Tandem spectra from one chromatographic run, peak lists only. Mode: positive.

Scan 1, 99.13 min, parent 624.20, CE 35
266.91 27
281.03 10
299.04 15
317.48 14
325.16 9
350.74 11
352.07 10
354.96 100
357.27 10
370.86 23
375.30 15
377.32 13
402.09 10
491.06 20
503.35 9
511.19 11
535.34 9
549.55 18
555.69 17
563.42 38
564.48 13
565.50 10
575.24 11
577.86 19
585.85 12
595.74 15
605.05 74
606.07 48

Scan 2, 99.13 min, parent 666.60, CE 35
269.06 16
275.87 8
317.24 12
330.39 10
341.23 17
345.52 16
365.29 17
373.13 8
377.17 22
389.27 13
401.23 13
417.26 15
429.05 30
434.94 21
443.18 9
448.83 12
465.55 10
471.34 22
498.84 10
521.87 13
535.32 8
537.34 11
563.55 11
607.15 24
625.70 12
649.55 100
650.41 34
651.08 18

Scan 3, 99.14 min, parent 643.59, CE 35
308.35 9
333.46 2
335.38 100
336.38 38
337.50 5
439.56 4
531.39 3
539.52 2
544.58 5
562.91 2
585.41 3
597.59 3
607.50 4
612.27 3
625.37 9

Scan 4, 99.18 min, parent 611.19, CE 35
221.00 7
222.03 4
267.01 23
268.02 13
281.04 13
282.10 6
284.89 2
355.02 97
356.09 100
370.89 5
372.02 5
415.12 2
416.10 2
577.97 5
593.40 3

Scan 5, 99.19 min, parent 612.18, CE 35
221.08 9
222.32 3
223.15 5
250.85 3
266.93 21
268.01 10
268.97 14
281.02 11
282.07 7
283.04 7
287.00 2
305.35 2
355.08 86
356.07 71
357.02 100
371.00 4
371.90 3
372.87 4
415.04 2
417.05 2
490.90 3
577.85 3
578.97 3
593.62 2

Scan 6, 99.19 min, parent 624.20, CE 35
250.20 6
251.27 6
267.08 33
281.00 7
283.71 8
298.95 8
355.19 100
371.03 12
435.02 8
437.83 6
451.25 6
455.06 6
470.08 7
475.03 6
503.30 11
524.46 7
549.31 15
557.48 11
563.25 30
564.19 7
565.31 16
577.16 6
586.55 14
587.75 15
588.64 10
592.64 32
605.54 65
606.55 22

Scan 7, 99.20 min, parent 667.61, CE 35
213.28 10
227.28 11
263.52 10
296.93 10
341.22 11
351.38 8
375.77 20
402.03 11
403.44 26
415.39 17
417.35 17
429.00 40
456.32 9
469.35 27
497.47 11
551.39 11
561.24 21
576.91 25
586.71 9
589.40 17
590.02 11
596.78 17
600.24 18
604.47 12
607.60 32
613.84 9
623.57 19
649.41 100

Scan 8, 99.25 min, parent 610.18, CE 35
221.07 8
222.02 4
251.03 2
267.00 24
268.06 13
281.11 10
282.06 8
284.92 3
355.03 91
356.02 100
370.92 5
372.05 4
489.92 3
577.98 5
593.60 2

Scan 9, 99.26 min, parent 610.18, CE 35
221.09 6
222.10 3
223.13 3
266.93 24
268.03 14
269.04 18
281.04 13
282.15 5
283.08 6
355.01 76
356.04 72
357.01 100
370.90 6
371.90 3
372.99 5
417.19 2
491.05 2
578.88 5
593.77 2

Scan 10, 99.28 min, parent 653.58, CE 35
200.95 11
204.82 10
214.95 8
229.11 12
271.09 12
323.23 9
327.26 10
331.21 8
333.16 6
355.22 27
357.20 10
359.21 6
369.15 18
371.14 9
373.28 9
383.35 85
389.31 12
401.12 27
409.72 7
425.23 7
435.22 9
453.50 9
471.32 9
583.06 7
599.53 7
617.63 10
619.52 7
635.44 100

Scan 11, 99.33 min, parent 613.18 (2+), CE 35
221.05 5
222.00 5
223.03 4
224.23 2
251.02 2
266.97 20
267.95 20
268.96 26
269.98 7
281.19 5
282.08 11
283.12 8
284.07 6
287.01 4
300.40 2
305.47 11
355.05 44
356.02 89
357.02 78
358.09 100
373.02 5
373.95 4
491.95 3
545.68 3
567.60 3
579.83 8
594.38 4
595.48 8

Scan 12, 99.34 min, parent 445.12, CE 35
135.86 5
185.14 5
185.96 4
191.81 8
192.60 5
222.96 6
235.31 4
241.03 3
242.39 6
248.13 4
283.13 4
295.07 3
322.98 3
335.19 4
339.40 7
340.90 10
368.94 13
373.07 8
382.95 7
387.44 5
388.90 4
394.61 6
396.30 6
403.24 5
426.64 41
427.35 11
428.53 11
429.13 100

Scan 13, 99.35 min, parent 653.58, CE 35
187.09 7
201.02 12
215.00 27
218.88 8
229.22 17
247.22 6
257.16 10
265.35 6
285.03 8
333.29 12
341.27 10
342.24 8
355.25 11
369.16 14
371.49 14
383.30 82
385.26 9
387.27 6
389.31 23
401.22 23
403.20 7
429.15 7
431.28 6
562.45 10
599.64 7
622.35 8
635.39 100
637.26 6

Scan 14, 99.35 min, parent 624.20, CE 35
329.40 7
336.42 5
355.10 23
356.07 11
356.98 16
373.18 100
374.35 55
390.91 66
391.79 13
397.40 12
413.96 5
479.10 11
489.67 7
491.39 8
502.53 8
507.51 9
509.07 6
535.33 9
559.19 8
576.54 12
577.41 12
578.60 7
579.70 15
589.37 15
590.47 13
593.78 12
607.45 30
608.57 49

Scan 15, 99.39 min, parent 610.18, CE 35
220.99 4
266.93 20
281.11 9
284.98 3
355.06 100
370.97 5
576.86 3

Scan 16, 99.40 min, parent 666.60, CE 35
245.20 18
269.23 16
310.32 22
312.84 17
326.28 14
327.20 32
357.19 15
358.15 19
377.35 25
429.15 16
459.19 17
511.26 24
554.19 20
557.09 16
559.11 27
563.32 28
568.48 15
577.32 25
578.25 34
593.95 15
595.59 26
610.07 39
613.08 24
617.13 38
625.46 14
634.64 23
648.41 100
649.68 46

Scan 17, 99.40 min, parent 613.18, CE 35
221.09 5
223.01 7
253.17 3
267.02 15
267.97 19
269.10 16
270.02 13
281.07 11
282.01 16
283.02 10
284.00 5
286.98 3
305.48 8
306.42 3
355.05 42
356.05 93
357.03 100
358.12 93
371.98 5
373.16 7
373.97 5
418.08 3
491.85 2
563.21 6
578.97 4
580.04 4
594.68 2
595.52 10

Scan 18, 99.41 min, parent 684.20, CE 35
221.05 3
251.04 2
267.09 6
280.94 4
295.15 2
325.01 5
341.03 52
355.18 17
358.72 4
428.98 100
445.02 2
625.58 4
665.67 2

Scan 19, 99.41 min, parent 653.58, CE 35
201.06 16
215.00 11
265.29 6
270.98 6
275.05 6
299.19 7
313.29 8
327.33 7
333.23 12
341.37 9
345.26 7
351.06 16
355.03 14
357.18 9
369.17 10
371.39 6
383.24 82
385.35 8
389.42 27
401.31 30
403.35 9
430.09 9
431.19 7
439.15 7
516.94 8
634.56 11
635.54 100
637.11 15

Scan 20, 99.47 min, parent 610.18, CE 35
221.09 5
267.00 22
281.10 9
355.11 100
370.90 5
415.05 3
576.74 3

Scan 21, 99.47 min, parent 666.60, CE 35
275.15 14
285.90 13
289.21 11
310.97 11
311.62 14
336.99 12
348.29 16
356.04 15
356.91 33
358.18 20
365.10 14
457.27 13
497.29 21
507.08 16
539.45 16
550.37 19
559.46 29
570.67 16
591.28 13
599.52 17
603.51 13
616.72 17
625.52 16
635.75 31
648.26 100
649.30 37
650.77 12
657.48 14

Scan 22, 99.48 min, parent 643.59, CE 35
308.54 2
335.36 100
336.39 17
337.49 6
355.97 2
523.29 3
555.56 4
607.93 3
625.19 14

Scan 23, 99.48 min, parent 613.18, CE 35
221.12 3
222.08 3
253.05 4
265.94 3
266.96 14
267.95 19
269.03 16
270.06 8
281.03 7
282.02 13
283.06 6
284.15 8
285.89 3
286.89 6
305.33 4
355.05 33
356.06 74
357.07 100
357.99 79
371.98 5
372.95 5
374.03 5
418.02 3
492.06 2
567.37 3
580.06 6
595.08 4
595.94 2

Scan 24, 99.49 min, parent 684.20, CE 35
206.82 3
221.09 5
251.04 3
267.01 5
281.06 3
325.00 8
341.01 57
355.05 16
358.94 2
428.96 100
444.99 2
666.46 2

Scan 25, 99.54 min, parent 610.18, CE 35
220.99 6
266.97 19
281.11 10
284.86 3
355.05 100
370.90 5
576.80 3

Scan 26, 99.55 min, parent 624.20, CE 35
209.14 8
267.07 22
281.07 8
299.42 7
307.65 5
317.58 5
331.95 6
355.11 100
371.15 14
451.31 7
474.37 4
477.29 5
515.39 13
517.49 4
550.16 10
552.12 5
559.15 5
563.43 8
564.40 5
567.34 8
574.91 7
578.44 13
582.52 7
587.89 6
592.49 13
605.47 42
606.40 9
607.10 6

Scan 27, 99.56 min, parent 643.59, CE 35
283.32 3
308.54 5
335.33 100
336.43 31
356.26 2
361.39 3
539.10 2
558.45 4
594.36 3
625.17 6
643.68 3

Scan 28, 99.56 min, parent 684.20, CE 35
220.93 2
250.95 3
267.04 5
281.12 3
325.08 6
340.95 49
355.03 22
358.59 6
428.98 100
444.83 2
665.62 3

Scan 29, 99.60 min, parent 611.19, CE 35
220.99 7
222.10 2
250.98 2
266.99 24
268.00 12
281.03 11
282.06 7
284.90 3
355.07 100
356.03 69
370.87 6
371.95 3
577.81 4

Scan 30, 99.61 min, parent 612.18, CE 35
221.00 8
222.11 2
223.12 3
250.95 2
266.91 23
267.93 11
269.02 16
281.06 11
282.09 6
283.06 8
285.01 3
286.94 2
355.01 78
356.01 70
357.10 100
370.94 5
372.00 4
372.96 5
417.13 2
577.88 2
578.89 5
593.35 2
594.73 3

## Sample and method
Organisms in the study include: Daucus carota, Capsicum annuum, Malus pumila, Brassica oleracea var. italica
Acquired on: LTQ-FT (Thermo Fisher Scientific)
Sample: organism: Allium cepa; isolate: KDRI2022_SE62_KP012; tissue: peeled bulb
Project: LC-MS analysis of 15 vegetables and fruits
